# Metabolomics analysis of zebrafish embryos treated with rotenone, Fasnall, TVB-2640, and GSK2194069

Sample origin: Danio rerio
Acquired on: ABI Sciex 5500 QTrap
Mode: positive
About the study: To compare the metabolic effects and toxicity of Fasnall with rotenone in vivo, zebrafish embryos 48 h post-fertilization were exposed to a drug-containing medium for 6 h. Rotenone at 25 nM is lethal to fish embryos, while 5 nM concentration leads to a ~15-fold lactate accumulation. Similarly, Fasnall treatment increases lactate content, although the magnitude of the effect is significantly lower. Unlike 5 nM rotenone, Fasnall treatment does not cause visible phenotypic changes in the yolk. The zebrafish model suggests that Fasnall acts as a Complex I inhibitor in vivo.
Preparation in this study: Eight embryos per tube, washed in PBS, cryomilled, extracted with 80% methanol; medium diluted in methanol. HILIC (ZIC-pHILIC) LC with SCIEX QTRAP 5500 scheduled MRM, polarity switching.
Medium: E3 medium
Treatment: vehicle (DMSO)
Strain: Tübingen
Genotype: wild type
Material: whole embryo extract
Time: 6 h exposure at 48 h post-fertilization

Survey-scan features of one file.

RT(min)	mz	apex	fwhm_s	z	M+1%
5.40	122.027	3.4e4	22	-	-
6.85	122.027	1.7e5	14	-	-
8.12	122.027	7.9e4	8	-	-
8.35	60.080	7.8e2	8	-	-
9.07	60.080	4.9e3	7	-	-
9.36	60.080	3.9e3	6	-	-
10.43	60.080	5.9e6	21	-	-
12.95	60.080	2.2e4	7	-	-
